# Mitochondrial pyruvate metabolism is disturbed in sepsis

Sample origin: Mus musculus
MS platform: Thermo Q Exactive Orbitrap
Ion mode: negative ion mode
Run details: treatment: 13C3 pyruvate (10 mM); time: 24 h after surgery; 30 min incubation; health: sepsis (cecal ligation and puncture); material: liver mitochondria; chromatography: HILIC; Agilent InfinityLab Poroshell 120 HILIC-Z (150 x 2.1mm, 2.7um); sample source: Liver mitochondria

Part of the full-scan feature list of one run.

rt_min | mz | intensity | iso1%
28.09 | 317.199 | 9.9e5 | -
28.09 | 246.113 | 8.6e5 | -
28.09 | 319.196 | 3.5e5 | -
28.09 | 260.165 | 3.4e5 | -
28.09 | 209.166 | 3.2e5 | -
28.09 | 482.331 | 3.2e5 | -
28.10 | 281.222 | 8.7e6 | 16
28.10 | 249.149 | 1.4e6 | -
28.10 | 479.312 | 1.1e6 | -
28.11 | 368.290 | 3.3e5 | -
28.12 | 341.243 | 7.0e6 | 19
28.13 | 200.093 | 3.4e5 | -
28.14 | 325.212 | 1.3e6 | -
28.14 | 262.180 | 1.2e6 | -
28.14 | 260.149 | 3.5e5 | -
28.15 | 509.360 | 9.2e5 | 35
28.15 | 391.259 | 3.8e5 | -
28.16 | 318.182 | 3.3e6 | 18
28.16 | 335.209 | 6.0e5 | -
28.17 | 299.233 | 4.9e6 | -
28.17 | 328.248 | 2.4e6 | -
28.17 | 456.307 | 5.3e5 | -
28.17 | 329.215 | 3.8e5 | -
28.18 | 343.230 | 3.5e6 | 9
28.18 | 407.254 | 3.3e5 | -
28.19 | 139.076 | 3.2e6 | -
28.19 | 412.317 | 5.3e5 | -
28.19 | 315.264 | 4.3e5 | -
28.19 | 135.045 | 3.2e5 | -
28.19 | 265.180 | 3.1e5 | -
28.20 | 359.082 | 6.3e5 | -
28.20 | 437.338 | 3.9e5 | -
28.21 | 300.236 | 8.5e5 | -
28.21 | 268.227 | 8.0e5 | -
28.21 | 126.092 | 5.4e5 | -
28.21 | 329.251 | 5.4e5 | -
28.21 | 315.227 | 4.0e5 | -
28.22 | 409.306 | 8.5e6 | -
28.22 | 330.227 | 3.4e6 | 20
28.22 | 414.369 | 6.8e5 | -
28.22 | 316.211 | 5.6e5 | -
28.22 | 405.259 | 4.2e5 | -
28.22 | 347.232 | 3.7e5 | -
28.22 | 510.464 | 3.6e5 | -
28.23 | 368.243 | 1.7e6 | 22
28.23 | 370.222 | 5.4e5 | -
28.23 | 567.438 | 3.2e5 | -
28.24 | 320.198 | 4.3e6 | 19
28.25 | 252.160 | 2.2e6 | 17
28.25 | 410.309 | 2.0e6 | -
28.25 | 328.222 | 4.3e5 | -
28.26 | 310.237 | 2.2e6 | 22
28.26 | 427.281 | 2.0e6 | -
28.26 | 142.095 | 1.0e6 | -
28.26 | 422.301 | 4.7e5 | -
28.26 | 256.191 | 3.9e5 | -
28.26 | 213.074 | 3.8e5 | -
28.26 | 272.222 | 3.4e5 | -
28.26 | 102.932 | 3.2e5 | -
28.29 | 491.312 | 3.2e5 | -
28.30 | 279.207 | 2.3e6 | 15
28.30 | 396.293 | 4.9e5 | -
28.30 | 511.375 | 9.7e5 | -
28.30 | 264.160 | 3.9e5 | -
28.30 | 298.237 | 3.4e5 | -
28.30 | 209.067 | 3.2e5 | -
28.32 | 469.328 | 8.5e5 | -
28.33 | 463.317 | 1.4e6 | -
28.33 | 265.199 | 4.6e5 | -
28.33 | 277.143 | 3.6e5 | -
28.33 | 403.295 | 3.6e5 | -
28.34 | 296.222 | 9.0e5 | -
28.34 | 361.269 | 5.9e5 | -
28.34 | 428.284 | 4.8e5 | -
28.35 | 403.236 | 3.8e5 | -
28.37 | 371.253 | 3.3e6 | 22
28.37 | 287.233 | 3.7e5 | -
28.38 | 264.196 | 2.4e6 | -
28.38 | 183.139 | 1.0e6 | -
28.38 | 313.077 | 6.7e5 | -
28.39 | 419.104 | 9.6e5 | -
28.39 | 257.211 | 4.5e5 | -
28.39 | 318.206 | 3.7e5 | -
28.39 | 284.149 | 3.4e5 | -
28.39 | 145.014 | 3.3e5 | -
28.40 | 371.326 | 4.4e6 | -
28.40 | 484.411 | 6.2e5 | -
28.40 | 464.321 | 4.0e5 | -
28.43 | 358.258 | 3.8e6 | 18
28.43 | 407.290 | 1.5e6 | -
28.43 | 251.152 | 6.1e5 | -
28.44 | 314.232 | 8.3e5 | -
28.44 | 426.304 | 7.0e5 | -
28.45 | 185.154 | 2.7e6 | -
28.45 | 128.108 | 1.8e6 | -
28.46 | 479.385 | 3.5e5 | -
28.47 | 425.301 | 2.8e6 | -
28.49 | 222.149 | 1.0e6 | -
28.49 | 355.295 | 6.6e5 | -
28.49 | 186.158 | 3.2e5 | -
28.50 | 372.330 | 1.0e6 | -
28.50 | 387.240 | 7.0e5 | -
28.50 | 123.082 | 4.3e5 | -
28.50 | 408.294 | 4.1e5 | -
28.50 | 326.241 | 3.8e5 | -
28.50 | 374.264 | 3.7e5 | -
28.51 | 467.312 | 5.4e5 | -
28.52 | 381.238 | 3.3e5 | -
28.53 | 267.215 | 2.0e6 | -
28.53 | 453.296 | 6.4e5 | -
28.53 | 304.185 | 5.0e5 | -
28.53 | 452.385 | 3.9e5 | -
28.53 | 393.274 | 1.8e6 | 24
28.53 | 272.222 | 4.5e5 | -
28.54 | 392.363 | 6.3e5 | -
28.54 | 303.191 | 4.5e5 | -
28.54 | 465.297 | 4.1e5 | -
28.55 | 401.256 | 3.8e5 | -
28.56 | 326.242 | 4.8e5 | -
28.56 | 533.432 | 4.1e5 | -
28.57 | 302.232 | 1.3e6 | -
28.57 | 399.241 | 4.9e5 | -
28.57 | 72.993 | 4.4e5 | -
28.57 | 194.118 | 3.5e5 | -
28.57 | 133.014 | 3.1e5 | -
28.58 | 169.017 | 2.1e6 | -
28.58 | 349.284 | 6.1e5 | -
28.58 | 109.029 | 3.2e5 | -
28.59 | 233.154 | 3.1e6 | 17
28.59 | 423.285 | 1.3e6 | 25
28.60 | 346.200 | 2.7e6 | 22
28.60 | 363.263 | 1.1e6 | -
28.60 | 435.322 | 4.8e5 | -
28.60 | 362.195 | 4.8e5 | -
28.60 | 352.211 | 4.8e5 | -
28.60 | 328.190 | 3.4e5 | -
28.61 | 451.317 | 8.3e5 | -
28.61 | 412.288 | 6.4e5 | -
28.62 | 302.188 | 1.4e6 | -
28.62 | 495.307 | 3.9e5 | -
28.62 | 313.220 | 3.4e5 | -
28.63 | 328.239 | 1.2e6 | -
28.64 | 411.285 | 2.1e6 | -
28.64 | 350.232 | 2.0e6 | -
28.64 | 279.195 | 1.0e6 | -
28.64 | 453.288 | 5.9e5 | -
28.64 | 505.328 | 3.5e5 | -
28.64 | 299.209 | 3.3e5 | -
28.65 | 311.221 | 1.0e6 | -
28.65 | 493.364 | 4.5e5 | -
28.65 | 345.230 | 3.4e5 | -
28.65 | 212.080 | 3.2e5 | -
28.66 | 477.333 | 1.9e6 | 29
28.66 | 96.960 | 8.2e5 | -
28.66 | 368.152 | 5.3e5 | -
28.66 | 355.266 | 3.8e5 | -
28.66 | 373.269 | 3.4e5 | -
28.68 | 269.211 | 1.3e6 | -
28.68 | 266.147 | 1.1e6 | -
28.68 | 401.301 | 6.1e5 | -
28.68 | 417.311 | 4.4e5 | -
28.69 | 354.263 | 1.8e6 | -
28.69 | 347.149 | 8.7e5 | -
28.69 | 351.235 | 4.3e5 | -
28.69 | 415.145 | 3.2e5 | -
28.70 | 398.290 | 1.2e6 | 23
28.70 | 96.960 | 5.0e5 | -
28.71 | 265.153 | 6.9e5 | -
28.71 | 430.299 | 3.8e5 | -
28.72 | 423.321 | 1.0e6 | -
28.72 | 429.332 | 5.0e5 | -
28.73 | 299.233 | 2.9e6 | 17
28.73 | 384.274 | 9.3e5 | 24
28.73 | 309.253 | 9.2e5 | -
28.73 | 322.237 | 9.2e5 | -
28.73 | 295.238 | 7.9e5 | -
28.73 | 335.209 | 5.4e5 | -
28.73 | 368.327 | 5.0e5 | -
28.73 | 298.237 | 4.0e5 | -
28.73 | 536.407 | 3.5e5 | -
28.73 | 405.251 | 3.5e5 | -
28.74 | 429.296 | 1.5e6 | -
28.76 | 415.316 | 1.2e6 | 23
28.76 | 379.259 | 7.2e5 | -
28.76 | 265.141 | 5.8e5 | -
28.76 | 408.274 | 5.6e5 | -
28.76 | 187.061 | 3.5e5 | -
28.78 | 457.327 | 5.2e5 | -
28.78 | 461.301 | 3.7e5 | -
28.78 | 358.277 | 3.4e5 | -
28.78 | 333.253 | 3.2e5 | -
28.79 | 437.321 | 4.5e5 | -
28.80 | 197.154 | 1.2e6 | -
28.80 | 444.307 | 1.1e6 | -
28.80 | 400.289 | 6.0e5 | -
28.80 | 427.353 | 3.3e5 | -
28.81 | 262.180 | 1.2e6 | -
28.81 | 254.248 | 6.3e5 | -
28.81 | 339.263 | 4.2e5 | -
28.81 | 389.256 | 4.2e5 | -
